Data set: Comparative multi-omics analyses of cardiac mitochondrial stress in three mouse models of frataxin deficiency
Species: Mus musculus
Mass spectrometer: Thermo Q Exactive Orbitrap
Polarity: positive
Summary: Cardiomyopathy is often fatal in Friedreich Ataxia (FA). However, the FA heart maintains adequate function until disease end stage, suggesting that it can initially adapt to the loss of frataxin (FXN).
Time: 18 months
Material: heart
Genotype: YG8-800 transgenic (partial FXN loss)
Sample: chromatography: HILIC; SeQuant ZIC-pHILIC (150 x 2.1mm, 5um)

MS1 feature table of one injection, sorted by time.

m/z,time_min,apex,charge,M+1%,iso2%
252.157,2.90,4.4e4,-,-,-
137.107,2.90,3.8e4,-,-,-
274.110,2.90,3.7e4,-,-,-
342.238,2.90,3.7e4,-,-,-
425.152,2.90,3.6e4,-,-,-
298.186,2.90,3.1e4,-,-,-
155.118,2.92,3.8e5,1,9,-
127.086,2.92,2.2e5,-,-,-
274.201,2.92,1.8e5,1,15,-
330.227,2.92,1.2e5,1,16,-
230.175,2.92,9.2e4,-,-,-
322.221,2.92,8.8e4,-,-,-
131.118,2.92,7.0e4,-,-,-
343.087,2.92,5.6e4,-,-,-
158.190,2.92,5.1e4,-,-,-
187.107,2.92,4.8e4,-,-,-
206.139,2.92,4.8e4,-,-,-
248.163,2.92,4.8e4,-,-,-
307.120,2.92,4.6e4,-,-,-
219.174,2.92,4.1e4,-,-,-
168.113,2.92,3.7e4,-,-,-
274.183,2.92,3.3e4,-,-,-
253.100,2.94,4.3e5,1,12,-
101.071,2.94,2.1e5,-,-,-
212.164,2.94,6.0e4,-,-,-
490.285,2.94,5.9e4,-,-,-
183.113,2.94,3.1e4,-,-,-
200.085,2.96,6.1e4,-,-,-
231.017,2.98,1.6e5,-,-,-
252.999,2.98,6.9e4,-,-,-
144.927,2.98,6.5e4,-,-,-
331.087,2.98,3.2e4,-,-,-
231.170,3.01,1.1e5,1,14,-
123.079,3.01,4.9e4,-,-,-
137.009,3.01,3.2e4,-,-,-
125.071,3.03,3.8e5,1,7,-
168.946,3.05,3.3e4,-,-,-
446.259,3.07,4.1e4,-,-,-
345.103,3.09,8.1e4,-,-,-
347.100,3.09,3.3e4,-,-,-
89.071,3.16,3.6e4,-,-,-
158.964,3.16,3.0e4,-,-,-
196.993,3.20,8.0e4,-,-,-
199.990,3.20,4.3e4,-,-,-
131.081,3.20,3.1e4,-,-,-
97.076,3.22,3.3e5,1,6,-
79.021,3.22,2.5e5,-,-,-
74.096,3.22,2.2e5,-,-,-
211.119,3.22,9.1e4,-,-,-
296.099,3.22,3.8e4,-,-,-
123.050,3.24,1.6e5,-,-,-
120.065,3.24,6.5e4,-,-,-
266.032,3.24,3.1e4,-,-,-
123.047,3.27,4.2e4,-,-,-
124.052,3.29,2.2e5,-,-,-
186.185,3.31,4.9e4,-,-,-
114.055,3.31,3.1e4,-,-,-
104.070,3.33,3.3e5,-,-,-
123.050,3.33,2.5e5,-,-,-
123.061,3.33,1.0e5,-,-,-
120.066,3.33,4.6e4,-,-,-
221.027,3.35,4.9e4,-,-,-
202.170,3.35,3.6e4,-,-,-
124.052,3.37,2.8e5,1,8,-
208.154,3.37,1.7e5,-,-,-
80.049,3.37,6.1e4,-,-,-
144.065,3.37,6.0e4,-,-,-
79.041,3.37,5.5e4,-,-,-
125.071,3.40,2.1e5,-,-,-
164.082,3.40,1.6e5,1,10,-
161.092,3.40,1.3e5,-,-,-
119.060,3.40,1.2e5,-,-,-
129.066,3.40,4.3e4,-,-,-
74.096,3.42,2.3e5,-,-,-
246.187,3.42,3.8e4,-,-,-
236.201,3.42,3.5e4,-,-,-
218.175,3.44,1.2e5,1,10,-
393.297,3.44,5.6e4,-,-,-
123.091,3.44,3.9e4,-,-,-
280.227,3.46,3.7e4,-,-,-
202.172,3.46,3.3e4,-,-,-
103.086,3.48,4.9e4,-,-,-
175.048,3.51,1.1e5,-,-,-
154.050,3.51,7.0e4,-,-,-
153.066,3.53,4.4e5,1,8,-
125.071,3.53,2.9e5,-,-,-
177.066,3.53,5.9e4,-,-,-
402.233,3.53,3.9e4,-,-,-
170.092,3.55,1.5e5,-,-,-
323.038,3.55,2.9e4,-,-,-
133.076,3.57,7.1e4,-,-,-
126.128,3.62,2.7e5,1,10,-
167.093,3.64,3.4e5,1,9,-
141.102,3.64,9.4e4,-,-,-
150.058,3.64,8.0e4,-,-,-
154.086,3.64,4.6e4,-,-,-
226.012,3.64,3.2e4,-,-,-
154.097,3.66,4.0e4,-,-,-
185.954,3.71,4.7e4,-,-,-
148.133,3.73,3.2e4,-,-,-
148.097,3.77,3.1e5,1,7,9
130.086,3.77,2.2e5,1,8,-
304.211,3.80,1.8e5,1,16,-
208.064,3.80,4.4e4,-,-,-
252.109,3.87,3.1e4,-,-,-
222.185,3.89,3.3e5,1,16,-
250.093,3.91,2.9e5,1,10,-
193.108,3.91,1.5e5,1,9,-
123.079,3.91,6.5e4,-,-,-
207.124,3.91,4.9e4,-,-,-
140.082,4.02,4.8e4,-,-,-
258.170,4.09,1.2e5,-,-,-
266.211,4.09,8.2e4,1,19,-
204.057,4.12,1.3e5,-,-,-
118.123,4.12,8.5e4,-,-,-
206.054,4.12,4.2e4,-,-,-
208.169,4.23,4.3e5,1,13,-
79.029,4.23,1.7e5,-,-,-
174.149,4.34,6.0e4,-,-,-
149.071,4.34,3.5e4,-,-,-
208.118,4.39,8.0e4,-,-,-
281.971,4.39,3.8e4,-,-,-
123.941,4.39,3.3e4,-,-,-
166.097,4.43,1.2e5,-,-,-
235.913,4.48,6.3e4,-,-,-
152.948,4.48,4.2e4,-,-,-
233.915,4.50,6.9e4,-,-,-
113.071,4.52,7.5e4,-,-,-
168.065,4.52,5.8e4,-,-,-
252.195,4.52,5.2e4,-,-,-
100.039,4.52,4.9e4,-,-,-
150.055,4.54,3.1e4,-,-,-
192.944,4.57,4.2e4,-,-,-
142.086,4.61,5.0e4,-,-,-
309.022,4.61,3.5e4,-,-,-
504.218,4.64,4.8e4,1,24,-
358.207,4.64,4.2e4,-,-,-
328.211,4.66,6.2e4,1,23,-
267.172,4.68,6.2e4,-,-,-
212.059,4.73,1.0e5,-,-,-
125.090,4.77,6.3e4,-,-,-
118.122,4.79,5.3e4,-,-,-
194.154,4.82,5.6e4,-,-,-
199.080,4.82,3.4e4,-,-,-
150.128,4.86,3.0e4,-,-,-
101.071,4.88,2.1e5,-,-,-
320.243,4.88,3.2e4,-,-,-
266.138,4.91,1.5e5,1,15,-
111.092,4.93,5.4e4,-,-,-
158.117,4.93,5.2e4,-,-,-
244.154,4.95,3.6e5,1,14,-
238.180,4.95,1.8e5,1,15,-
172.094,4.95,4.9e4,-,-,-
237.105,4.95,4.4e4,-,-,-
200.164,4.97,3.5e4,-,-,-
144.138,5.00,1.4e5,-,-,-
279.081,5.00,6.8e4,-,-,-
208.100,5.00,4.9e4,-,-,-
172.133,5.00,3.8e4,-,-,-
173.081,5.04,3.7e5,1,10,-
240.102,5.04,2.1e5,1,18,-
155.070,5.07,7.5e4,-,-,-
273.073,5.07,6.0e4,-,-,-
293.170,5.07,3.3e4,-,-,-
314.180,5.09,1.1e5,1,12,-
319.136,5.09,5.2e4,-,-,-
203.139,5.11,9.3e4,-,-,-
145.133,5.11,3.5e4,-,-,-
220.136,5.13,7.5e4,1,17,-
230.084,5.15,1.6e5,1,15,8
210.112,5.15,4.2e4,-,-,-
85.028,5.22,7.1e4,-,-,-
152.070,5.22,4.2e4,-,-,-
232.138,5.24,9.7e4,-,-,-
180.105,5.24,3.1e4,-,-,-
254.136,5.26,2.1e5,1,11,-
208.118,5.26,1.9e5,1,13,-
248.169,5.26,1.3e5,-,-,-
190.107,5.26,9.0e4,-,-,-
164.107,5.26,4.2e4,-,-,-
72.081,5.26,3.7e4,-,-,-
225.196,5.26,3.1e4,-,-,-
268.116,5.30,3.3e5,-,-,-
144.102,5.30,7.4e4,-,-,-
213.159,5.30,5.5e4,-,-,-
216.159,5.30,4.5e4,-,-,-
233.152,5.32,1.2e5,-,-,-
319.054,5.32,6.3e4,-,-,-
222.148,5.32,4.2e4,-,-,-
198.168,5.32,3.7e4,-,-,-
232.144,5.34,2.1e5,-,-,-
148.993,5.34,1.1e5,-,-,-
316.175,5.34,9.4e4,1,28,-
117.138,5.34,9.2e4,-,-,-
292.035,5.34,6.4e4,-,-,-
565.168,5.34,6.4e4,-,-,-
82.945,5.34,4.6e4,-,-,-
268.084,5.36,1.8e5,-,-,-
107.967,5.36,1.7e5,-,-,-
268.127,5.36,7.7e4,-,-,-
